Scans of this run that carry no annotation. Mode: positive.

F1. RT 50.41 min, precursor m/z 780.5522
# VS, over 70%
184.0222
# M, 10 to 30%
720.6345	721.6062
# W, up to 10%
494.4118	596.6205	597.6309

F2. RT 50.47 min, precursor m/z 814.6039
# VS, over 70%
629.6779
# M, 10 to 30%
627.6947	628.7280	756.6879
# W, up to 10%
184.0014	544.3922	673.6793	716.5571	755.7004	796.7958

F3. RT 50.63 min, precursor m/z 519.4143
# VS, over 70%
501.4956
# M, 10 to 30%
461.4802	502.5016	511.4010
# W, up to 10%
184.1889	244.1935	361.7439	395.4250	424.0456	433.3511	443.4312	457.4737	470.0162	473.4283	474.4690	477.4953	483.6828	492.8382

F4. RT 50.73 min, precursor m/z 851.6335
# VS, over 70%
368.3519
# M, 10 to 30%
123.1167	202.1073	311.2943
# W, up to 10%
102.0911	166.1589	184.0732	284.1854	324.2167	394.3674	402.2117	450.4309	651.5305

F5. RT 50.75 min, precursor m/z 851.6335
# VS, over 70%
368.3847	651.6197
# M, 10 to 30%
284.1772	402.2489	733.7173	751.7139
# W, up to 10%
202.0310	311.2910	450.5057	567.4738	611.6409	652.6658	677.6865	833.7557

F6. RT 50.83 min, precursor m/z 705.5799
# VS, over 70%
184.0734
# M, 10 to 30%
185.0770	186.0778
# W, up to 10%
124.9999

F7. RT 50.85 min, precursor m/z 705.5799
# VS, over 70%
184.0468
# M, 10 to 30%
184.9894	687.6749
# W, up to 10%
185.9972	686.6669

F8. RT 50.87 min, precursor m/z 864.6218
# VS, over 70%
679.7175	806.7380
# S, 30 to 70%
568.4743
# M, 10 to 30%
832.8500
# W, up to 10%
184.0684	524.4276	526.5827	580.3793	653.8753	681.2311	771.0040	782.9051	805.7091	846.6768	847.3650

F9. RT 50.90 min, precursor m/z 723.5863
# VS, over 70%
340.3463
# S, 30 to 70%
623.6251
# M, 10 to 30%
184.0626	302.2005	341.3494	467.4423	540.4885	583.5395
# W, up to 10%
283.2654	362.2922	363.2982	422.4830	624.6567	662.7276	664.6564	693.5749	694.2817	705.5061

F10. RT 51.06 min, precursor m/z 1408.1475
# VS, over 70%
703.7123	704.6825	887.7456
# S, 30 to 70%
886.7148
# M, 10 to 30%
705.6685	888.7250
# W, up to 10%
367.1291	685.6731	686.7403	717.6588	718.6962

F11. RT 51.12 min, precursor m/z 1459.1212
# VS, over 70%
756.6841	939.7316
# S, 30 to 70%
703.6805
# W, up to 10%
717.7524	770.7021

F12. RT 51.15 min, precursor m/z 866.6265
# VS, over 70%
808.7436
# S, 30 to 70%
570.4298	681.7224	807.6694
# M, 10 to 30%
568.4916	569.5383	634.2665	666.0476	716.4080	728.4375	767.6913	768.8542	795.4246	806.7216	834.7409	848.6227
# W, up to 10%
817.1677	822.4319

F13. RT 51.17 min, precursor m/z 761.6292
# VS, over 70%
577.6023
# S, 30 to 70%
184.0122
# M, 10 to 30%
621.6261
# W, up to 10%
184.9984	186.0546	665.6847	744.7243

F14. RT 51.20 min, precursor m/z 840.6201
# VS, over 70%
655.6984
# S, 30 to 70%
782.6917
# M, 10 to 30%
570.4578	654.8954	781.6575	808.8210
# W, up to 10%
184.1035	459.4949	544.5012	653.6791	822.7589

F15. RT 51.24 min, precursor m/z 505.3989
# VS, over 70%
487.4897
# S, 30 to 70%
277.2951
# M, 10 to 30%
445.5304	447.4796	488.5099	497.2734
# W, up to 10%
151.1563	282.2789	413.6523	427.3716	440.8297	448.1961	449.5405	459.5045	469.5336	473.5807	489.2429	499.1361

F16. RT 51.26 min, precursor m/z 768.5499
# VS, over 70%
184.0222
# S, 30 to 70%
736.6510
# M, 10 to 30%
627.6459
# W, up to 10%
361.2953	496.4485	514.2678	626.7140

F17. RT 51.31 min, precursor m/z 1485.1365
# VS, over 70%
782.6879	965.7423
# S, 30 to 70%
703.7004
# W, up to 10%
685.7490	717.6663	783.3369	796.7045

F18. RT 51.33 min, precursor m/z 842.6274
# VS, over 70%
572.5154
# S, 30 to 70%
546.5946	623.6495	657.7183	783.7088	784.7389	810.8473
# M, 10 to 30%
184.0688	571.5511	659.6016	755.7762	757.8567	824.7449
# W, up to 10%
545.6282	655.8240	656.7015	782.6363	799.6431

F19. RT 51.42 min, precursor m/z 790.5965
# VS, over 70%
520.4426
# S, 30 to 70%
758.7068
# M, 10 to 30%
184.0568	605.7031	649.6611	731.6304
# W, up to 10%
502.4706	521.0652	603.6982	604.7177	607.6991	648.7073	730.6789	772.7137

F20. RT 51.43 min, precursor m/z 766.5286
# VS, over 70%
625.6395
# S, 30 to 70%
624.6875
# M, 10 to 30%
184.0369	496.4283	623.7112
# W, up to 10%
375.2728	526.4567	707.6129	734.7398

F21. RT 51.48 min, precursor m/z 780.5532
# VS, over 70%
184.0525
# M, 10 to 30%
720.6385	721.6110
# W, up to 10%
596.6242	597.6216	719.5808

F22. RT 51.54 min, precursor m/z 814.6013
# VS, over 70%
544.4412	629.6851
# S, 30 to 70%
755.6651
# M, 10 to 30%
183.9995	673.6660	754.6317	756.6844	782.7114
# W, up to 10%
502.4477	526.4893	627.6665	628.7148	630.7011	631.7053	674.6505	716.5573	796.1389	796.8336

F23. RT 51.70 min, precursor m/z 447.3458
# VS, over 70%
141.0687	289.0875
# S, 30 to 70%
307.1703
# M, 10 to 30%
85.0496	99.0352
# W, up to 10%
148.9493	415.3926	431.1071

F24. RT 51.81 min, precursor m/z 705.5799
# VS, over 70%
184.0732
# M, 10 to 30%
185.0768	186.0776
# W, up to 10%
124.9999

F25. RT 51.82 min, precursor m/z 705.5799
# VS, over 70%
184.0029
# M, 10 to 30%
184.9962	186.0159	687.7644
# W, up to 10%
686.6854

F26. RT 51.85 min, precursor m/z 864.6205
# VS, over 70%
184.0731	502.3286
# M, 10 to 30%
584.3160	804.5386
# W, up to 10%
104.1068	264.1827	266.0626	443.2610	486.2783	522.5287	526.3079	540.1848	599.5056	616.0757	658.2044	681.5327	699.5170	745.4780

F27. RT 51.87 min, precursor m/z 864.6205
# VS, over 70%
502.3879	679.6472
# S, 30 to 70%
540.5945	584.4272	804.6480	805.6879
# M, 10 to 30%
702.5814	806.6578	846.6998
# W, up to 10%
522.6489	525.6003	568.4787	599.6906	723.7198	777.7336	782.7808	832.7644	847.6683

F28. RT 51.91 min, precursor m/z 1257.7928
# VS, over 70%
966.9366
# M, 10 to 30%
368.1055	487.4150	782.7000	804.6935	874.7712	972.6215	1015.0773	1126.2327	1133.0378	1137.6458	1194.8365	1197.4421	1239.9890
# W, up to 10%
892.6114	1088.5463	1222.1328	1226.2367

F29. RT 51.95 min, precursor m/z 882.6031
# VS, over 70%
602.3601	795.5615	822.6384	824.7805	864.8236
# S, 30 to 70%
502.4723	627.7955	628.4007	699.5316	765.8653	802.6774	823.8052	847.8022	870.7644
# M, 10 to 30%
528.5355	600.6658	796.6298	808.6624

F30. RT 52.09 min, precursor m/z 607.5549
# VS, over 70%
265.2406	266.2502
# S, 30 to 70%
267.2637
# M, 10 to 30%
135.0586	151.0675	247.2282	248.2388	249.3073	268.2754	321.3660	322.3118	323.3839	533.6860	551.4829	589.6177
# W, up to 10%
137.1005	165.2003	532.6719

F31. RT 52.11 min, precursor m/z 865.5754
# VS, over 70%
568.4388
# M, 10 to 30%
570.6237	806.8085	834.8069
# W, up to 10%
184.0044	502.4424	550.4291	582.4742	586.4230	606.6744	647.5698	681.0399	681.7458	807.8151	808.9409	848.7729

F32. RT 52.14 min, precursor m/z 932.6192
# VS, over 70%
874.7342
# M, 10 to 30%
611.6425	873.4642	884.9554	907.8473	914.7795
# W, up to 10%
287.1143	575.8981	592.5212	627.8120	628.7120	649.7713	664.3151	690.7428	695.9767	719.7521	770.5839	915.6345

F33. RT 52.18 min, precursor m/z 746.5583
# VS, over 70%
184.0275	362.2953
# S, 30 to 70%
339.3426	385.3463	622.6238
# M, 10 to 30%
185.0278	605.7331	728.8035
# W, up to 10%
186.0108	264.3115	310.3285	388.4576	408.3987	621.7379

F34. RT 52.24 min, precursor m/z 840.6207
# VS, over 70%
655.6460
# M, 10 to 30%
544.3617	654.7412	782.6906
# W, up to 10%
184.0890	570.4028	653.6672	781.5704	808.7866

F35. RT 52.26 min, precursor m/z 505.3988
# VS, over 70%
487.5499
# S, 30 to 70%
277.1704	488.3999
# M, 10 to 30%
407.4232	445.5360	447.4760	461.4271	463.4099	469.4818	474.0735	493.8193	496.4561
# W, up to 10%
250.2531	266.3202	281.3361	351.3576	372.8749	446.5188

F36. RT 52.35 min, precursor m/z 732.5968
# VS, over 70%
184.0732
# M, 10 to 30%
185.0768	186.0776
# W, up to 10%
187.0812

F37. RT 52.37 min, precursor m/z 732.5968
# VS, over 70%
184.0065
# S, 30 to 70%
185.0214
# M, 10 to 30%
185.9890	714.7139
# W, up to 10%
187.0029	715.7173

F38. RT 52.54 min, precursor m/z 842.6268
# VS, over 70%
544.4144
# M, 10 to 30%
657.7738	810.7522
# W, up to 10%
184.0676	526.3724	543.4044	545.3033	572.3772	655.7745	783.6296	784.8070

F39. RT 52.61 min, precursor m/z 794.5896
# VS, over 70%
184.0195
# S, 30 to 70%
751.5908	762.6041
# M, 10 to 30%
653.6445	735.6779
# W, up to 10%
403.4132	410.3784	514.3939	523.5325	524.4929	605.6995	611.0594	611.6655	671.6890	734.6254	736.6493	752.6038	776.8099

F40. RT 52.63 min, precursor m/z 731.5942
# VS, over 70%
184.0732
# M, 10 to 30%
185.0768	186.0775
# W, up to 10%
124.9997

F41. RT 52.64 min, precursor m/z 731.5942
# VS, over 70%
184.0032
# M, 10 to 30%
185.0057	186.0203	713.7064

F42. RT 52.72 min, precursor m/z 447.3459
# VS, over 70%
141.1161	289.1327
# S, 30 to 70%
307.2370
# M, 10 to 30%
85.0503	99.0816
# W, up to 10%
148.9840

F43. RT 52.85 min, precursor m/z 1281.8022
# VS, over 70%
1264.3218
# S, 30 to 70%
969.7416	1060.9690	1079.0493
# M, 10 to 30%
512.7569	574.6926	696.5519	733.7388	734.7377	819.7873	827.0226	828.8458	865.9554	899.0051	916.5253	1119.9547	1249.7771
# W, up to 10%
1068.0612

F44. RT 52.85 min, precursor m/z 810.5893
# VS, over 70%
184.0733
# M, 10 to 30%
185.0769	186.0776
# W, up to 10%
124.9999

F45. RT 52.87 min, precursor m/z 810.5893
# VS, over 70%
183.9893
# M, 10 to 30%
184.9941	185.9827
# W, up to 10%
751.7498	792.6681

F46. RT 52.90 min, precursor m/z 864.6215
# VS, over 70%
806.6736
# S, 30 to 70%
733.6345
# M, 10 to 30%
679.7111	732.6708	805.7238
# W, up to 10%
184.0884	502.4962	846.9333

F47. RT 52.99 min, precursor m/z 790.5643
# VS, over 70%
605.6452
# M, 10 to 30%
184.0061	649.5994
# W, up to 10%
526.4086	732.6589

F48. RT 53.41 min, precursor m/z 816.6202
# VS, over 70%
631.6929
# S, 30 to 70%
183.9828
# M, 10 to 30%
675.6329	718.7198	758.6898
# W, up to 10%
184.9733	502.4915	552.4825	603.6505	605.7555	629.7021	630.7374	688.2285	757.7553	798.7819

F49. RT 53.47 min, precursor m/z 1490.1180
# VS, over 70%
732.6831	758.7417
# M, 10 to 30%
746.7162	772.7452
# W, up to 10%
757.8531	759.4694	915.7446	941.8351	1431.2351

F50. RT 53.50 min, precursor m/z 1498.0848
# VS, over 70%
740.6793	758.7279
# M, 10 to 30%
754.7300	772.7236
# W, up to 10%
480.3181	500.4195	732.6866	741.3290	766.6761	864.6945	882.7848	923.9172	941.8676	1439.1802

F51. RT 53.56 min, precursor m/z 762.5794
# VS, over 70%
184.0733
# S, 30 to 70%
185.0769	186.0776
# M, 10 to 30%
164.0083	621.4857
# W, up to 10%
120.9661	124.9998	187.0812	313.2736	599.5034	719.4618

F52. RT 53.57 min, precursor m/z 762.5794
# VS, over 70%
621.5927	719.5541
# S, 30 to 70%
184.0129
# M, 10 to 30%
185.0145	186.0193
# W, up to 10%
187.0145	639.6396	703.7168	720.2065

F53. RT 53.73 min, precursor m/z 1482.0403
# VS, over 70%
184.0732
# M, 10 to 30%
124.9996	185.0764
# W, up to 10%
183.0497	186.0771	314.6798	354.4386	466.3936	498.7800	537.5340	558.3098	598.9670	702.4528	1229.2336

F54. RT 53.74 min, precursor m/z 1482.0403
# VS, over 70%
600.7266	722.7208	740.7538	741.6664
# S, 30 to 70%
599.6844	723.6526	742.7875	759.7539	760.8286	761.8160
# M, 10 to 30%
601.7449	721.7498	724.9087	737.6998	758.9199	762.7843	906.8086	907.7968

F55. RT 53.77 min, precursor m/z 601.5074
# VS, over 70%
314.2815
# S, 30 to 70%
313.2527	315.2883
# W, up to 10%
203.1750	204.1707	269.2437	270.2060	271.2118	583.5848	584.5557

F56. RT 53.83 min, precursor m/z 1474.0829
# VS, over 70%
758.6871	941.7434
# S, 30 to 70%
717.6824
# W, up to 10%
699.7701	716.6551	731.8198	772.6531	773.5978	942.8711

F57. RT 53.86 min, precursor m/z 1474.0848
# VS, over 70%
690.6645
# S, 30 to 70%
715.8012	716.7000	758.8539
# M, 10 to 30%
714.7115	729.5958	732.3828	798.8168	1455.9877
# W, up to 10%
606.2189	759.6892	760.5375	766.7863	784.6613	847.6290	885.7990	939.6224	1414.9725

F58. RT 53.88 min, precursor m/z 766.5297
# VS, over 70%
184.0735
# S, 30 to 70%
625.5195
# M, 10 to 30%
339.2899
# W, up to 10%
91.0540	93.0697	95.0854	105.0698	109.1012	119.0857	121.1013	124.9999	131.0857	133.1015	135.1171	203.1797	239.2372	265.2529	626.5240

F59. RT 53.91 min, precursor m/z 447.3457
# VS, over 70%
141.0760	289.1028
# S, 30 to 70%
307.1935
# M, 10 to 30%
85.0570	99.0542
# W, up to 10%
148.9702

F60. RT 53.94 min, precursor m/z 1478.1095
# VS, over 70%
720.7234	758.7278
# M, 10 to 30%
734.7433	772.7338
# W, up to 10%
903.7582	941.8174	1419.1976

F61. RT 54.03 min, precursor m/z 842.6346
# VS, over 70%
657.7172
# M, 10 to 30%
184.0368	655.7717	656.7424	782.6932	784.7621
# W, up to 10%
478.4656	479.4619	502.5593	503.4709	544.4533	572.6011	586.4121	701.7861	783.7520	810.8235	824.8155

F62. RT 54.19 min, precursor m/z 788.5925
# VS, over 70%
184.0732
# S, 30 to 70%
185.0769	186.0775
# W, up to 10%
120.9661	124.9996	164.0084	187.0811	339.2893	625.5185	647.5005

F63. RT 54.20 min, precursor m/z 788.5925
# VS, over 70%
184.0551	647.6732	745.6285
# M, 10 to 30%
185.0632	186.0445
# W, up to 10%
187.0920	603.7472	665.6948	729.7161

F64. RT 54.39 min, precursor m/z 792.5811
# VS, over 70%
184.0194
# M, 10 to 30%
184.9895	551.4221	651.6472
# W, up to 10%
550.4219	552.4246

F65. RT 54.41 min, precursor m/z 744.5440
# VS, over 70%
603.6782
# M, 10 to 30%
184.0500	602.8325
# W, up to 10%
601.7466

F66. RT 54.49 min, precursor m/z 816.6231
# VS, over 70%
631.6753
# S, 30 to 70%
675.5510
# M, 10 to 30%
183.9732
# W, up to 10%
502.4238	503.5197	504.4315	505.5230	630.9987	632.3402	676.4693	718.6730	757.6271	758.6129	798.7648

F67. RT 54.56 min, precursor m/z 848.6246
# VS, over 70%
651.6606	665.6436	790.6479
# S, 30 to 70%
184.0196	568.4435	707.6765	788.6400	789.6125
# M, 10 to 30%
566.3951	575.6934	605.8126	625.7925	663.8660	666.6547	733.8714	805.7106	816.8096	830.7736

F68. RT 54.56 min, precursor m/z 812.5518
# VS, over 70%
184.0733
# S, 30 to 70%
146.9819	629.4899	753.4832
# M, 10 to 30%
207.9982	279.2682
# W, up to 10%
95.0853	97.0646	120.9661	121.1012	124.9998	185.0769	186.0778	605.5511	607.5093	627.5327	812.5530

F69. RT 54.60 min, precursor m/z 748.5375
# VS, over 70%
364.3601
# S, 30 to 70%
385.3705
# M, 10 to 30%
730.6661
# W, up to 10%
184.0783	607.6421	623.6990	624.6826

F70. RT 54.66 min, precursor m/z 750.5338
# VS, over 70%
364.3560	365.3284
# S, 30 to 70%
366.3142	386.3518	732.6954
# M, 10 to 30%
385.3329	387.3542	731.7555
# W, up to 10%
184.0163	266.3142	267.3217	390.3600	609.6530	625.6481

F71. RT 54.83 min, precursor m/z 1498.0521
# VS, over 70%
716.6522	740.6772	749.7122	758.7526	782.7997
# S, 30 to 70%
385.3910	707.7406	748.4131	750.7340	790.6884	792.7164	797.0566	806.8690	808.8118	893.7632	971.7395	1439.3629
# M, 10 to 30%
752.6680

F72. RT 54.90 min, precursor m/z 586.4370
# VS, over 70%
474.3137
# S, 30 to 70%
530.3765
# M, 10 to 30%
418.2515
# W, up to 10%
586.4396

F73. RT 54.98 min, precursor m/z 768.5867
# VS, over 70%
183.9879
# M, 10 to 30%
184.9714	627.6281	709.5611
# W, up to 10%
185.9684	481.4346	526.3853	527.3921	528.4178	585.6455	626.6471

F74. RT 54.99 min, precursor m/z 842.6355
# VS, over 70%
544.4354	657.6974
# S, 30 to 70%
784.7826
# M, 10 to 30%
701.7092	783.6920	810.8481
# W, up to 10%
184.0233	526.4990	655.8229	656.7791	659.6843	782.8935

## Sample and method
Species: Papio anubis
Instrument: LTQ Orbitrap Velos (Thermo Scientific)
Material: fetal cardiac tissue
Study: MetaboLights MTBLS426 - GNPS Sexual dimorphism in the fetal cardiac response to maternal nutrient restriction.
